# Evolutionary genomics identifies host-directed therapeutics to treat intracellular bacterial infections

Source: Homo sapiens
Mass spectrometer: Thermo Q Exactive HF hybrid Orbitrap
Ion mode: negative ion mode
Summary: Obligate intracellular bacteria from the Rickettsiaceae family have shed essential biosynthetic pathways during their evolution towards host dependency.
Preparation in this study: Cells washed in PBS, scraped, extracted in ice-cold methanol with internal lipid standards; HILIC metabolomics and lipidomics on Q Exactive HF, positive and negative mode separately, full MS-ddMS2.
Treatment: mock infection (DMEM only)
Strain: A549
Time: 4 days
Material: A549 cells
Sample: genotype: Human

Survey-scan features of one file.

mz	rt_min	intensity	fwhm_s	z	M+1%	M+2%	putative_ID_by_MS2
150.0019	1.11	2.5e6	2	1	6	-
118.9925	1.11	1.7e6	2	-	-	-
91.0038	1.12	9.4e6	3	-	-	-
339.2655	1.13	5.7e6	2	1	20	2	C19H35N2O3-
257.8193	1.13	1.6e6	11	-	-	-
255.8223	1.13	1.6e6	11	-	-	-
297.2436	1.13	1.5e6	3	1	19	-	C18H33O3-
271.2281	1.16	1.2e7	3	1	18	1	C16H31O3-
239.1290	1.22	2.9e6	2	1	12	-	C13H19O4-
160.8421	1.23	6.5e6	11	-	-	-
162.8391	1.23	6.2e6	11	1	2	29
91.0037	1.24	1.1e7	2	-	-	-
173.1182	1.24	1.4e6	3	1	8	-
339.2000	1.25	3.4e6	5	1	21	4
91.0037	1.26	1.1e7	7	-	-	-
171.0663	1.26	2.2e6	3	1	8	-
145.0870	1.26	1.4e6	2	-	-	-
144.9918	1.27	1.9e6	2	-	-	-
126.9050	1.27	2.9e7	1	-	-	-
325.1844	1.27	9.6e6	3	1	19	4	C18H29O3S-
252.7778	1.27	2.8e6	2	-	-	-
316.7392	1.27	2.3e6	2	-	-	-
254.7748	1.27	1.7e6	2	-	-	-
89.0245	1.27	1.4e6	18	1	4	16
227.0926	1.28	1.8e6	2	1	11	-	C11H15O5-
311.1687	1.29	1.3e7	4	-	-	-	C11-LAS, C17H28O3S [M-H]-
213.9638	1.29	2.4e6	2	-	-	-	C7H4NO3S2-
68.9955	1.29	1.9e6	2	-	-	-
112.9854	1.31	9.0e8	1	1	3	1
289.1843	1.31	1.4e6	2	1	23	-
248.9605	1.31	5.6e7	2	1	4	1	C4F6NaO4-
394.8906	1.31	2.4e7	2	1	7	5
530.8657	1.31	4.9e6	2	-	-	-
384.9353	1.31	4.6e6	2	-	-	-
242.1762	1.31	3.9e6	2	-	-	-	C13H24NO3-
154.9736	1.31	2.4e6	2	-	-	-
299.9191	1.31	2.3e6	4	-	-	-
180.9730	1.31	1.7e6	3	-	-	-
68.9957	1.32	9.8e7	3	1	1	-
226.9785	1.32	7.8e7	2	1	4	1	C4HF6O4-
316.8743	1.32	2.6e6	3	-	-	-
297.1529	1.33	8.1e6	3	1	18	4
312.1721	1.33	2.5e6	4	-	-	-
137.0243	1.33	2.0e6	2	-	-	-	C7H5O3-
236.0962	1.35	2.6e6	2	-	-	-	C9H18NO4S-
131.0713	1.35	1.5e6	4	-	-	-	C6H11O3-
157.0506	1.36	4.4e6	2	1	8	-
321.1279	1.36	1.9e6	2	1	21	-	C16H21N2O3S-
201.1133	1.36	1.4e6	3	-	-	-
197.8080	1.36	4.9e6	10	-	-	-
195.8109	1.36	4.1e6	9	-	-	-
199.8050	1.36	2.3e6	8	-	-	-
129.0194	1.38	9.4e6	2	1	5	-
187.0976	1.38	8.4e6	2	1	9	-	Azelaic acid, C9H16O4 [M-H]-
173.0819	1.38	7.9e6	2	1	7	-	Suberic acid, C8H14O4 [M-H]-
82.9542	1.38	5.6e6	2	-	-	-
351.2180	1.38	2.4e6	2	1	20	-	Prostaglandin E2, C20H32O5 [M-H]-
84.9512	1.38	2.2e6	2	-	-	-
181.9918	1.38	1.6e6	2	-	-	-
159.0663	1.38	1.5e6	2	1	5	-
171.0122	1.38	5.9e6	2	1	7	4
207.0122	1.38	2.9e6	2	-	-	-	C10H7O3S-
186.1136	1.38	2.4e6	2	-	-	-
189.1133	1.38	2.1e6	2	-	-	-
236.0785	1.39	2.7e6	2	1	10	8
148.0706	1.40	3.3e6	2	1	9	-
61.9883	1.42	1.8e6	6	-	-	-
91.0038	1.43	1.1e7	2	-	-	-
134.8653	1.43	3.4e6	2	-	-	-
112.9856	1.44	1.8e7	4	-	-	-
61.9883	1.44	4.1e6	2	-	-	-
91.0037	1.45	1.2e7	2	-	-	-
132.8678	1.45	3.3e6	4	-	-	-
82.9542	1.45	1.4e6	2	-	-	-
162.8391	1.46	5.0e6	2	-	-	-
91.0037	1.49	1.2e7	3	-	-	-
187.8610	1.49	1.8e6	5	1	2	60
160.8421	1.50	6.4e6	12	-	-	-
162.8391	1.50	5.8e6	10	1	2	31
117.0557	1.52	1.3e7	5	-	-	-	C5H9O3-
91.0037	1.57	1.1e7	4	-	-	-
255.8223	1.57	2.6e6	13	-	-	-
257.8193	1.57	2.5e6	14	-	-	-
71.0139	1.59	2.2e6	4	1	3	-
91.0037	1.61	1.1e7	7	-	-	-
165.0193	1.68	2.2e6	5	1	9	-
61.9883	1.68	2.0e6	6	-	-	-
159.0663	1.69	2.3e6	4	1	6	-
231.0809	1.71	5.9e6	6	1	9	4	C9H15N2O3S-
146.9658	1.71	1.4e6	2	-	-	-
103.0401	1.72	3.1e6	3	1	4	-	C4H7O3-
129.0557	1.72	1.8e6	8	1	8	-	C6H9O3-
61.9882	1.73	1.1e7	2	-	-	-
187.8610	1.74	3.5e6	7	1	2	62
61.9882	1.76	2.1e7	1	-	-	-
146.9659	1.76	4.9e6	3	-	-	-
61.9882	1.78	3.1e7	2	-	-	-
61.9882	1.78	4.1e7	2	-	-	-
124.9839	1.80	2.4e6	5	-	-	-
241.8990	1.82	2.6e7	30	1	2	22
